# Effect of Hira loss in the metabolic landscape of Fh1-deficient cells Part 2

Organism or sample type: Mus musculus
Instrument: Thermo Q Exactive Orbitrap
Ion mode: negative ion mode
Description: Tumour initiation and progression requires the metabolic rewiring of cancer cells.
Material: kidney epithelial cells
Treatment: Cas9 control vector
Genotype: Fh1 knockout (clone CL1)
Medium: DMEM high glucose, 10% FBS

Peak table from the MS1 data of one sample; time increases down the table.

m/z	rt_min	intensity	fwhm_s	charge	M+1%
831.261	11.39	1.2e5	11	-	-
107.050	11.39	1.1e5	34	-	-
615.156	11.39	1.0e5	8	-	-
683.226	11.39	8.8e4	9	-	-
283.105	11.41	2.2e5	11	-	-
106.041	11.41	8.5e4	10	-	-
73.030	11.43	6.1e5	24	1	7
404.105	11.43	2.4e5	13	-	-
243.049	11.43	1.5e5	14	-	-
334.126	11.43	1.2e5	11	-	-
239.129	11.43	7.5e4	33	-	-
217.083	11.46	7.4e5	9	1	9
546.157	11.46	8.1e4	13	-	-
439.086	11.46	7.6e4	11	-	-
587.120	11.46	7.3e4	14	-	-
382.101	11.50	8.0e5	9	1	14
247.094	11.50	7.6e5	10	1	9
173.009	11.50	3.0e5	10	-	-
511.125	11.50	2.2e5	19	-	-
614.125	11.50	9.2e4	10	-	-
185.118	11.50	8.0e4	50	-	-
532.135	11.52	1.8e5	10	-	-
148.044	11.52	1.2e5	28	-	-
635.143	11.52	1.1e5	23	-	-
95.980	11.52	9.0e4	31	-	-
397.131	11.52	8.7e4	13	-	-
180.952	11.52	8.6e4	31	-	-
166.023	11.52	7.4e4	30	-	-
269.089	11.54	3.4e5	10	1	13
219.186	11.54	1.1e5	61	-	-
363.099	11.56	3.8e5	14	1	14
224.024	11.56	1.9e5	9	-	-
124.007	11.56	1.7e5	5	-	-
111.009	11.56	1.5e5	66	-	-
611.146	11.56	1.0e5	10	-	-
346.056	11.58	5.7e5	19	-	-
170.997	11.58	5.1e5	16	-	-
103.999	11.58	4.8e5	13	-	-
243.028	11.58	1.6e5	10	-	-
146.028	11.58	1.5e5	10	-	-
192.014	11.58	9.8e4	11	-	-
305.080	11.58	9.7e4	13	-	-
283.098	11.58	7.7e4	13	-	-
381.044	11.58	7.5e4	5	-	-
376.055	11.58	7.4e4	6	-	-
362.032	11.60	9.0e5	6	1	13
280.104	11.60	2.6e5	13	1	13
452.118	11.60	1.4e5	8	-	-
156.030	11.60	1.2e5	8	-	-
513.123	11.60	1.2e5	10	-	-
288.084	11.60	7.6e4	9	-	-
343.020	11.62	9.7e5	6	1	8
487.101	11.62	4.1e5	9	1	18
291.084	11.62	2.9e5	6	-	-
192.988	11.62	2.5e5	8	-	-
354.073	11.62	2.3e5	10	-	-
409.139	11.62	1.3e5	8	-	-
661.157	11.62	1.0e5	10	-	-
268.984	11.62	9.9e4	9	-	-
270.932	11.62	9.0e4	6	-	-
349.026	11.62	8.4e4	9	-	-
428.027	11.62	7.6e4	6	-	-
87.009	11.64	6.4e5	25	-	-
84.009	11.64	6.4e5	5	-	-
352.997	11.64	5.8e5	9	-	-
354.994	11.64	3.1e5	10	1	24
500.073	11.64	1.4e5	10	-	-
386.003	11.64	7.3e4	14	-	-
166.015	11.66	2.4e5	9	-	-
119.071	11.66	1.1e5	26	-	-
157.014	11.66	8.2e4	9	-	-
167.997	11.69	5.8e5	9	-	-
248.984	11.69	5.2e5	10	-	-
122.025	11.69	2.2e5	13	-	-
373.052	11.69	1.3e5	8	-	-
212.963	11.69	1.3e5	10	-	-
206.047	11.69	8.2e4	23	-	-
103.999	11.71	5.2e5	31	-	-
99.009	11.71	4.5e5	4	-	-
74.025	11.71	2.5e5	14	-	-
370.082	11.71	1.6e5	10	-	-
243.099	11.71	1.1e5	6	-	-
426.036	11.71	9.3e4	18	-	-
436.157	11.71	9.2e4	6	-	-
94.030	11.71	7.5e4	35	-	-
242.052	11.73	5.8e5	8	-	-
229.012	11.73	5.8e5	8	-	-
118.051	11.73	4.7e5	28	-	-
188.093	11.73	2.6e5	8	-	-
139.007	11.73	2.5e5	11	-	-
253.050	11.73	2.2e5	8	-	-
298.114	11.73	1.5e5	6	-	-
239.017	11.73	1.3e5	5	-	-
214.049	11.73	1.2e5	5	-	-
235.014	11.73	1.1e5	11	-	-
306.022	11.73	1.0e5	8	-	-
310.130	11.73	9.0e4	11	-	-
273.157	11.73	8.9e4	5	-	-
179.083	11.73	8.8e4	6	-	-
211.001	11.73	8.2e4	8	-	-
366.109	11.75	9.1e5	6	-	-
349.162	11.75	7.7e5	8	1	15
417.189	11.75	6.0e5	9	1	24
154.062	11.75	5.4e5	8	-	-
116.929	11.75	5.0e5	10	-	-
249.055	11.75	3.8e5	8	-	-
124.007	11.75	3.8e5	6	-	-
325.126	11.75	3.6e5	8	1	28
558.065	11.75	3.4e5	11	1	18
263.039	11.75	3.1e5	10	-	-
284.099	11.75	2.5e5	8	-	-
241.031	11.75	2.2e5	8	-	-
362.123	11.75	2.1e5	9	-	-
238.128	11.75	2.1e5	39	-	-
547.170	11.75	1.9e5	5	-	-
350.041	11.75	1.8e5	11	-	-
164.035	11.75	1.7e5	50	-	-
80.917	11.75	1.7e5	15	-	-
517.165	11.75	1.6e5	23	-	-
171.041	11.75	1.6e5	10	-	-
308.058	11.75	1.6e5	10	-	-
125.097	11.75	1.5e5	76	-	-
219.049	11.75	1.5e5	8	-	-
282.033	11.75	1.4e5	6	-	-
204.051	11.75	1.3e5	6	-	-
293.087	11.75	1.3e5	8	-	-
331.072	11.75	1.3e5	9	-	-
246.017	11.75	1.3e5	10	-	-
284.268	11.75	1.2e5	46	-	-
149.044	11.75	1.2e5	11	-	-
127.051	11.75	1.1e5	15	-	-
539.147	11.75	1.1e5	8	-	-
228.049	11.75	1.1e5	8	-	-
349.108	11.75	1.1e5	6	-	-
244.119	11.75	1.0e5	9	-	-
265.148	11.75	1.0e5	10	-	-
245.034	11.75	1.0e5	10	-	-
170.102	11.75	1.0e5	10	-	-
334.126	11.75	9.7e4	5	-	-
288.066	11.75	9.2e4	6	-	-
88.988	11.75	8.8e4	11	-	-
87.020	11.75	8.8e4	14	-	-
361.008	11.75	8.2e4	8	-	-
192.023	11.75	8.0e4	19	-	-
226.109	11.75	7.4e4	28	-	-
201.038	11.77	8.8e5	10	-	-
258.982	11.77	6.5e5	10	-	-
260.980	11.77	6.4e5	11	-	-
283.030	11.77	5.0e5	6	-	-
239.077	11.77	4.1e5	9	-	-
225.062	11.77	3.2e5	8	-	-
299.015	11.77	2.7e5	9	-	-
245.028	11.77	1.7e5	10	-	-
381.102	11.77	1.4e5	5	-	-
219.036	11.77	1.3e5	10	-	-
159.030	11.77	1.3e5	13	-	-
242.104	11.77	1.2e5	9	-	-
441.103	11.77	1.2e5	10	-	-
95.976	11.77	9.9e4	10	-	-
139.001	11.77	9.4e4	6	-	-
448.018	11.77	7.8e4	6	-	-
274.105	11.79	7.2e5	8	1	12
300.049	11.79	5.2e5	10	-	-
85.030	11.79	5.1e5	28	-	-
278.982	11.79	3.3e5	10	-	-
183.974	11.79	2.6e5	8	-	-
125.024	11.79	2.6e5	10	-	-
390.145	11.79	2.3e5	10	-	-
141.019	11.79	2.1e5	8	-	-
78.919	11.79	2.0e5	13	-	-
371.036	11.79	1.9e5	8	-	-
551.101	11.79	1.8e5	5	-	-
103.040	11.79	1.8e5	28	-	-
439.087	11.79	1.7e5	5	-	-
380.079	11.79	1.6e5	8	-	-
260.089	11.79	1.5e5	8	-	-
177.040	11.79	1.3e5	9	-	-
183.103	11.79	8.3e4	8	-	-
129.019	11.81	9.7e5	11	-	-
133.014	11.81	7.7e5	10	-	-
174.947	11.81	5.6e5	6	-	-
228.957	11.81	4.8e5	5	-	-
408.078	11.81	3.8e5	6	-	-
407.123	11.81	2.7e5	8	-	-
335.080	11.81	2.7e5	5	-	-
373.000	11.81	2.0e5	6	-	-
247.967	11.81	1.5e5	6	-	-
185.057	11.81	1.4e5	9	-	-
122.033	11.81	1.3e5	46	-	-
811.122	11.81	1.2e5	5	-	-
190.973	11.81	1.2e5	5	-	-
324.946	11.81	1.2e5	5	-	-
498.057	11.81	1.1e5	4	-	-
474.059	11.81	9.9e4	8	-	-
266.968	11.83	6.2e5	6	-	-
363.034	11.83	5.6e5	5	-	-
201.017	11.83	4.8e5	6	-	-
493.028	11.83	3.5e5	5	-	-
360.017	11.83	2.7e5	5	-	-
394.067	11.83	1.9e5	5	-	-
